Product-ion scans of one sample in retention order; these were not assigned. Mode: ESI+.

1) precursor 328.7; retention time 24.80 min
310.6|1000, 252.4|817, 284.6|693, 214.8|618, 272.3|464, 309.8|443, 313.4|418, 186.8|364, 327.1|292, 268.0|238

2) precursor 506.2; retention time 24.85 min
506.0|1000, 386.0|944, 463.9|857, 476.7|712, 478.2|642, 498.3|589, 482.8|550, 312.8|448, 448.1|436, 272.4|406

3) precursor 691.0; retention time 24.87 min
682.6|1000, 691.2|470, 661.4|377, 469.0|301, 629.1|229, 491.4|183, 522.9|181, 684.9|149, 664.2|124, 675.2|103

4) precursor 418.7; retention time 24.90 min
400.5|1000, 348.2|793, 320.8|661, 288.4|554, 305.6|550, 362.6|538, 366.4|486, 371.3|453, 184.8|408, 310.7|386

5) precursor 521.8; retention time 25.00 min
475.8|1000, 491.8|734, 308.8|692, 409.6|690, 454.5|588, 274.7|556, 472.4|527, 321.7|474, 518.7|415, 447.0|390

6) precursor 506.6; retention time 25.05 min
464.0|1000, 502.5|670, 475.3|639, 460.4|578, 342.4|525, 470.5|406, 478.6|361, 394.8|336, 471.1|284, 418.8|215

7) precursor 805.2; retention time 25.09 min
413.0|1000, 414.0|788, 759.1|293, 623.3|232, 767.7|203, 725.1|183, 758.4|170, 751.3|143, 465.3|135, 793.6|129

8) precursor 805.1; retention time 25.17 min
414.0|1000, 413.0|880, 805.1|143, 728.6|77, 736.9|75, 747.8|75, 415.0|73, 688.6|73, 773.3|69, 730.4|45

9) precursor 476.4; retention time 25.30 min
380.7|1000, 395.0|982, 352.2|768, 334.5|557, 353.2|545, 381.6|483, 349.6|446, 335.5|386, 362.2|344, 365.6|342

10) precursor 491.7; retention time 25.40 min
378.7|1000, 409.5|498, 411.5|497, 410.4|459, 397.3|450, 266.5|398, 379.6|346, 427.8|285, 267.7|270, 405.0|198

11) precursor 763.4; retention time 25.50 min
763.4|1000, 693.4|556, 731.0|543, 750.0|464, 741.2|406, 745.0|381, 734.8|171, 436.1|125, 435.2|117

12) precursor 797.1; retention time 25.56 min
797.4|1000, 589.8|779, 745.7|656, 506.0|548, 738.5|463, 717.2|307, 566.8|268, 403.0|244, 728.9|240, 731.5|201

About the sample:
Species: Pseudomonas aeruginosa
MS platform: LCQ Advantage
Strain: PA14
Treatment: taurolithocholic acid (TLCA)
Dataset: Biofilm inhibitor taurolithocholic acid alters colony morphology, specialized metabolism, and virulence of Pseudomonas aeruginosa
